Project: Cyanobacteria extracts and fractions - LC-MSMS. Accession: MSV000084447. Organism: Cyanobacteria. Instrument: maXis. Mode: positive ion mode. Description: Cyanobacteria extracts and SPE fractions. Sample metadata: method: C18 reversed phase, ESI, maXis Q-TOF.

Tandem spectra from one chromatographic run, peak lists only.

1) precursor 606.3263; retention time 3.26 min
strong (>30%): 271.118 355.180 357.194 359.212
medium (5-30%): 140.083 149.038 150.073 168.083 215.101 241.145 272.121 356.183 358.198 359.174 360.215 361.226 513.256 592.332

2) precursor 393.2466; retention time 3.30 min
strong (>30%): 100.085 170.098 188.034
medium (5-30%): 101.088 123.056 138.067 154.101 155.085 155.104 171.102 186.130 189.038 190.029 205.062 260.153
weak (<5%): 227.125 227.158 333.090

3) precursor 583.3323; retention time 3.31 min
strong (>30%): 140.084 150.069 168.081 271.118 526.792
medium (5-30%): 70.033 206.065 241.140 251.124 291.159 295.156 334.085 335.087 436.238 438.249 490.779 527.297 558.016

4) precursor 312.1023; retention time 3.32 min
strong (>30%): 269.094
medium (5-30%): 270.097 312.101
weak (<5%): 271.102 283.075

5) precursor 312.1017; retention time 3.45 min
strong (>30%): 269.095
medium (5-30%): 270.097 312.104
weak (<5%): 105.042 136.952 259.072 271.098 283.074

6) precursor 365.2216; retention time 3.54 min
strong (>30%): 365.221
medium (5-30%): 91.025 95.020 95.057 111.017 131.059 139.053 145.041 151.054 175.126 323.170
weak (<5%): 105.048 147.059 161.077 213.147 224.925 300.906 324.178

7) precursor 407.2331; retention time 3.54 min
strong (>30%): 407.233
medium (5-30%): 119.024 133.080 405.215
weak (<5%): 95.057 123.935 136.952 151.054 173.074 181.000 189.074 217.060 260.908 272.890 279.125 359.176 404.295

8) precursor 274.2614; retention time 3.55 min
strong (>30%): 274.260
medium (5-30%): 88.047 106.059 152.924 154.965 230.232 256.251
weak (<5%): 70.033 84.931 99.959 102.066 117.971 158.906 188.947 229.979

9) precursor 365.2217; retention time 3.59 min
strong (>30%): 365.222
medium (5-30%): 119.059 188.901 224.928 323.178
weak (<5%): 69.037 99.053 136.947 142.980 143.061 156.075 158.906 173.111 191.097 206.915 255.996 363.237

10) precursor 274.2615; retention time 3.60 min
strong (>30%): 274.261
medium (5-30%): 88.047 99.960 102.065 106.060 152.925 256.251
weak (<5%): 70.033 117.974 119.061 131.063 136.949 154.966 158.907 170.937 194.935 202.198 229.981

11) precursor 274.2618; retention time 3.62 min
strong (>30%): 274.261
medium (5-30%): 84.931 88.044 99.961 102.062 106.059 230.231 256.248
weak (<5%): 81.037 91.023 131.066 151.955 154.961 155.000 156.867 192.899 206.966 257.254

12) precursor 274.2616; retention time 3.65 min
strong (>30%): 274.260
medium (5-30%): 106.059 230.234 256.249
weak (<5%): 70.034 84.931 88.047 99.958 153.941 154.964 174.876 192.922 194.924 206.960 212.222 230.940 254.876

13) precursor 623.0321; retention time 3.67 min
strong (>30%): 540.004 623.032
medium (5-30%): 289.931 331.944 351.953 393.964 413.971 415.966 455.983 457.980 475.989 477.986 541.005 558.015
weak (<5%): 290.915 353.948 478.981

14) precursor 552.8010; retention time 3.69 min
strong (>30%): 140.084 150.069 168.081 181.114 417.207
medium (5-30%): 136.088 153.117 186.093 209.112 223.129 251.124 295.154 334.166 418.214 435.219 436.239 450.264 450.763

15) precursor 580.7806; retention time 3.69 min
strong (>30%): 488.224 488.727
medium (5-30%): 140.084 150.070 168.081 215.101 274.133 417.207 429.680 479.216 489.227 489.729 580.780
weak (<5%): 251.125 327.141 334.167 430.182 497.230

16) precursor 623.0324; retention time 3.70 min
strong (>30%): 477.985 540.004 623.032
medium (5-30%): 331.944 351.952 393.963 413.971 415.966 455.983 457.978 475.990 541.006 558.015
weak (<5%): 289.932 353.946 478.983

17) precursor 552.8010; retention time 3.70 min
strong (>30%): 140.084 150.069 168.081 181.114 417.206
medium (5-30%): 136.088 186.094 186.130 209.110 251.124 274.131 295.155 334.166 415.238 418.212 435.219 436.239 450.262

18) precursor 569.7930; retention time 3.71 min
strong (>30%): 140.084 150.069 168.081 215.101 417.208 490.240 490.742
medium (5-30%): 170.076 186.094 243.098 251.125 295.153 334.166 418.212 436.239 467.252 491.242 569.788

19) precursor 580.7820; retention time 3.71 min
strong (>30%): 140.084 150.069 168.081 488.225 488.726 580.780
medium (5-30%): 215.101 243.098 251.125 274.130 295.153 334.166 417.208 429.683 436.237 467.252 479.218 489.227

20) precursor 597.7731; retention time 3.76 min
strong (>30%): 505.218 505.720 597.773
medium (5-30%): 150.070 308.117 446.678 496.212 506.221
weak (<5%): 344.136 367.140 447.179 455.683 496.715 506.722 507.218 514.223

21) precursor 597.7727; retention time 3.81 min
strong (>30%): 505.219 505.720 597.773
medium (5-30%): 150.069 308.118 446.677 496.213 506.221
weak (<5%): 344.136 367.140 447.179 455.684 496.714 506.722 507.216 514.223

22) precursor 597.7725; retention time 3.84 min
strong (>30%): 505.218 505.720 597.773
medium (5-30%): 150.069 308.118 446.677 496.213 506.221
weak (<5%): 140.084 344.136 358.134 367.140 447.178 455.683 496.713 506.723 507.218 514.223

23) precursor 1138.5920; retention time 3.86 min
strong (>30%): 140.084 168.082 334.167 420.187 436.239 602.318
medium (5-30%): 150.069 223.128 243.098 251.124 335.170 408.243 417.207 421.189 437.243 503.225 603.322 1138.594

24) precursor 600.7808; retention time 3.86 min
strong (>30%): 505.218 505.720
medium (5-30%): 150.069 308.118 446.677 447.179 496.213 506.221 506.722 597.773 598.275 598.777 600.782
weak (<5%): 140.084 344.135 496.715 507.216 508.225

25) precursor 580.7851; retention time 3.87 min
strong (>30%): 140.084 150.069 168.081 215.101 417.207
medium (5-30%): 70.034 120.056 141.088 170.077 186.094 187.103 220.117 223.128 243.098 251.124 295.154 334.167 436.238

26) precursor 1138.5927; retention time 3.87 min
strong (>30%): 168.082 334.167 420.186 436.238 602.317
medium (5-30%): 140.084 150.069 223.128 243.098 251.125 308.151 335.170 408.243 417.207 421.190 437.242 603.321 1138.592

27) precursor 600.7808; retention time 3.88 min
strong (>30%): 505.218 505.720
medium (5-30%): 150.070 308.118 446.677 447.180 496.212 496.714 506.221 506.722 597.773 598.274 598.776 600.782
weak (<5%): 140.084 344.136 507.218 508.225

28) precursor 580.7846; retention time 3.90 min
strong (>30%): 140.084 150.069 168.082 215.101 417.208
medium (5-30%): 70.034 120.055 170.075 186.094 187.105 243.097 251.125 295.153 334.166 418.213 420.186 436.237 467.254

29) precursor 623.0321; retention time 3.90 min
strong (>30%): 540.004 623.032
medium (5-30%): 331.944 351.952 393.964 413.970 415.966 455.982 475.990 477.987 541.006 558.015
weak (<5%): 289.931 353.945 457.979 478.982

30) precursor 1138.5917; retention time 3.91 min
strong (>30%): 168.082 334.167 420.187 436.238 602.318
medium (5-30%): 140.084 150.069 215.102 223.128 241.140 243.097 251.125 408.242 417.207 421.188 437.241 603.321 1138.593

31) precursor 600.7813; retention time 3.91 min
strong (>30%): 505.218 505.720
medium (5-30%): 150.069 308.116 344.134 446.676 447.179 496.214 496.713 506.221 506.722 508.225 597.773 598.274 598.776 600.781
weak (<5%): 140.083 367.138

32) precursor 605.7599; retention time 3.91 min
strong (>30%): 140.084 150.069 513.205 513.703
medium (5-30%): 151.073 168.081 223.128 308.119 343.116 454.659 471.128 472.136 504.195 505.211 514.210 516.209 591.186 605.755

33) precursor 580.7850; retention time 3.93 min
strong (>30%): 140.084 150.069 168.082 215.101 417.207
medium (5-30%): 70.034 120.056 141.088 170.075 186.093 223.127 243.098 251.124 295.158 334.166 436.238 467.257 488.224

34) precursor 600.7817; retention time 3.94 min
strong (>30%): 505.217 505.720
medium (5-30%): 150.069 208.077 308.118 344.134 446.676 447.178 496.211 506.220 508.225 597.772 598.272 598.776 600.781
weak (<5%): 455.680 496.713 506.721

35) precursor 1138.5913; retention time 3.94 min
strong (>30%): 150.069 168.081 334.167 386.199 420.186 436.240
medium (5-30%): 140.084 215.102 223.129 243.097 251.125 408.240 417.207 421.189 437.241 602.316 603.320 1138.583

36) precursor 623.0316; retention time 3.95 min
strong (>30%): 477.985 540.004 623.032
medium (5-30%): 289.932 331.944 351.951 393.964 413.969 415.968 455.983 457.978 475.990 541.006 558.015
weak (<5%): 290.915 353.947 478.984

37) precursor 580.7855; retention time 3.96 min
strong (>30%): 140.084 150.068 168.081 215.102 417.208
medium (5-30%): 70.034 120.056 151.073 170.078 186.092 243.098 251.125 295.153 334.165 420.185 436.237 467.252 488.234

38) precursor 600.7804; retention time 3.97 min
strong (>30%): 505.218 505.719
medium (5-30%): 140.083 150.070 308.117 446.675 447.177 496.211 506.222 506.724 508.225 597.771 598.274 598.775 600.778
weak (<5%): 309.122 507.218 514.223

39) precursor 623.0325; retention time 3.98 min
strong (>30%): 477.985 540.004 623.032
medium (5-30%): 289.931 331.944 351.950 393.964 413.970 415.966 455.983 475.990 541.007 558.014
weak (<5%): 457.980

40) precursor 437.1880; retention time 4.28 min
strong (>30%): 437.187
medium (5-30%): 355.086
weak (<5%): 188.899 286.962

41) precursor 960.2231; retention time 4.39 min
strong (>30%): 339.182 644.010
medium (5-30%): 250.170 340.191 341.200 342.206 357.192 645.019

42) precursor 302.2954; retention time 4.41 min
strong (>30%): 302.294
medium (5-30%): 284.280
weak (<5%): 88.050 93.041 95.023 102.063 105.044 106.057 130.979 145.076 150.984 159.093 161.076 163.091 167.002 175.091 206.915 258.270

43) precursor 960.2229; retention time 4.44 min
strong (>30%): 339.184 644.009
medium (5-30%): 340.184 341.204 343.213 357.206 428.253 477.119 497.853 554.783 645.013

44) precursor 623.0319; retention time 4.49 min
strong (>30%): 477.985 540.004 623.031
medium (5-30%): 289.932 331.944 351.951 393.964 413.971 415.965 455.983 475.989 541.006 558.015
weak (<5%): 125.967 287.935 333.940 353.947 457.979

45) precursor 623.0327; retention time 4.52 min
strong (>30%): 477.986 540.004 623.032
medium (5-30%): 289.931 331.944 351.952 393.964 413.971 415.966 455.983 457.981 475.990 541.006 558.016
weak (<5%): 269.923 290.916 329.950 353.947

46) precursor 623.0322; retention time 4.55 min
strong (>30%): 477.986 540.004 623.032
medium (5-30%): 289.931 331.944 351.952 393.964 413.970 415.967 455.984 475.990 541.007 558.015
weak (<5%): 353.947 373.958 457.978

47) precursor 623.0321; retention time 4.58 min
strong (>30%): 477.986 540.004 623.031
medium (5-30%): 289.932 331.944 351.950 353.947 393.964 413.971 415.966 455.984 457.977 475.990 541.006 558.016
weak (<5%): 290.915 373.958 478.985

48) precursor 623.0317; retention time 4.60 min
strong (>30%): 477.985 540.004 623.032
medium (5-30%): 289.932 331.944 351.951 393.964 413.971 415.966 455.982 475.991 541.006 558.015
weak (<5%): 290.916 457.979 478.982

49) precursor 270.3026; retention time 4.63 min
strong (>30%): 186.203 270.302
medium (5-30%): 187.205
weak (<5%): 84.932 85.073 102.101 136.951 184.188 224.905

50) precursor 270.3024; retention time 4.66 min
strong (>30%): 186.203 270.302
weak (<5%): 102.102 132.906 184.184 187.206 226.236

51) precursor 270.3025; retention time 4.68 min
strong (>30%): 186.202 270.302
weak (<5%): 84.928 85.073 102.099 115.979 116.972 133.949 135.986 151.957 158.171 160.906 169.081 175.017 184.186 187.207 188.895 226.233

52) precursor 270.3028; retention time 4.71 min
strong (>30%): 270.303
medium (5-30%): 186.203
weak (<5%): 97.962 102.098 122.022 132.904 136.950 150.872 156.151 157.079 158.910 160.901 186.141 187.208 196.926 206.915 227.051 230.877

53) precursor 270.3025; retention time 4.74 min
strong (>30%): 270.302
medium (5-30%): 102.100 186.202
weak (<5%): 95.056 98.958 117.974 136.952 150.984 154.923 160.901 171.099 176.915 184.185 186.905 187.205 188.896 226.237

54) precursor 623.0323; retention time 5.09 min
strong (>30%): 477.985 540.004 623.032
medium (5-30%): 289.932 331.945 351.951 393.964 413.970 415.966 455.983 457.979 475.989 541.006 558.015
weak (<5%): 269.925 329.949 353.948 478.984

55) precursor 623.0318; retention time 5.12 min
strong (>30%): 477.986 540.004 623.032
medium (5-30%): 289.931 331.944 351.952 353.947 393.964 413.971 415.966 455.982 457.979 475.990 541.007 558.015
weak (<5%): 269.924 287.937 395.958

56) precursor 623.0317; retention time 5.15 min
strong (>30%): 477.985 540.003 623.032
medium (5-30%): 289.932 331.945 351.952 393.964 413.971 415.966 455.982 457.978 475.989 541.008 558.015
weak (<5%): 269.924 353.945 395.959 478.982

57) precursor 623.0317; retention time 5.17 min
strong (>30%): 477.985 540.004 623.032
medium (5-30%): 331.944 351.950 393.964 413.970 415.965 455.983 457.980 475.990 541.006 558.015
weak (<5%): 269.923 289.931 333.941 559.019

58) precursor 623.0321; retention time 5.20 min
strong (>30%): 477.986 540.004 623.032
medium (5-30%): 289.931 331.944 351.952 393.964 413.971 415.967 455.984 457.978 475.991 541.008 558.015
weak (<5%): 287.936 353.947 373.957 395.959

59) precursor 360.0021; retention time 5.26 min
strong (>30%): 125.974 133.007 188.900 308.984 357.215

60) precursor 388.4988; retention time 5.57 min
strong (>30%): 223.049 225.027 299.051
medium (5-30%): 149.024 167.036 207.015 224.045 226.030 227.019 266.987 281.041 283.025 300.052
weak (<5%): 73.014 208.021 282.039 285.004 301.043

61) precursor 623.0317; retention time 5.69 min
strong (>30%): 477.985 540.004 623.031
medium (5-30%): 289.930 331.944 351.951 393.963 413.970 415.966 455.983 475.990 541.006 558.015
weak (<5%): 269.923 290.916 353.946 457.978

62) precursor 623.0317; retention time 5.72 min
strong (>30%): 477.986 540.004 623.032
medium (5-30%): 289.930 331.943 351.951 393.964 413.971 415.966 455.983 457.980 475.991 541.007 558.015
weak (<5%): 269.925 290.916 353.947 478.982

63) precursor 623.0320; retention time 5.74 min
strong (>30%): 477.986 540.004 623.032
medium (5-30%): 331.944 351.951 393.963 413.970 415.966 455.983 457.979 475.989 541.006 558.016
weak (<5%): 269.924 289.931 333.937 395.961 478.985

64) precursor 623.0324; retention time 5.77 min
strong (>30%): 477.986 540.004 623.032
medium (5-30%): 289.932 331.945 351.953 393.964 413.972 415.965 455.984 457.980 475.990 541.007 558.016
weak (<5%): 269.924 353.947 478.984

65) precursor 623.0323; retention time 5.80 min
strong (>30%): 477.986 540.004 623.032
medium (5-30%): 289.932 331.944 351.952 393.964 413.971 415.967 455.983 457.980 475.990 541.006 558.015
weak (<5%): 269.925 287.935 395.958 478.984

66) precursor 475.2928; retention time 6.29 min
strong (>30%): 251.033 307.100 363.162
medium (5-30%): 252.029 253.040 308.100 364.166 419.232
weak (<5%): 309.103 473.353

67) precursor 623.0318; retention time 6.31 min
strong (>30%): 477.986 540.004 558.016 623.032
medium (5-30%): 289.931 331.944 351.952 393.964 413.971 415.966 455.983 457.977 475.989 541.008
weak (<5%): 290.916 291.926 353.946 478.982

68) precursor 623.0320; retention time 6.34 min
strong (>30%): 477.984 540.004 623.032
medium (5-30%): 289.932 331.944 351.952 393.964 413.971 415.967 455.983 457.979 475.990 541.006 558.016
weak (<5%): 291.926 329.948 333.941 373.956

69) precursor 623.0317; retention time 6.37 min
strong (>30%): 477.985 540.004 623.032
medium (5-30%): 289.932 331.944 351.951 393.964 413.970 415.965 455.982 457.980 475.990 541.006 558.014
weak (<5%): 290.915 353.947 395.960 478.985

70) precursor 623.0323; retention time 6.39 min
strong (>30%): 477.985 540.004 623.032
medium (5-30%): 289.931 331.945 351.952 393.964 413.971 415.968 455.983 457.977 475.990 541.007 558.015
weak (<5%): 333.940 373.956 395.959 478.984

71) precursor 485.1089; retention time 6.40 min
strong (>30%): 485.107
weak (<5%): 158.941

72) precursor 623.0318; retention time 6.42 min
strong (>30%): 477.986 540.004 623.032
medium (5-30%): 289.930 331.944 351.950 393.964 413.972 415.967 455.983 457.979 475.991 541.006 558.016
weak (<5%): 287.936 290.916 478.983 559.017

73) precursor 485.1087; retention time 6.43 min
strong (>30%): 485.109
weak (<5%): 283.249

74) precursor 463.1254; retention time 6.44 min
strong (>30%): 223.048 225.026 281.039 299.051 300.052
medium (5-30%): 167.033 207.016 224.048 226.026 227.025 265.006 282.040 283.021 284.999 297.069 301.046 355.060 357.057
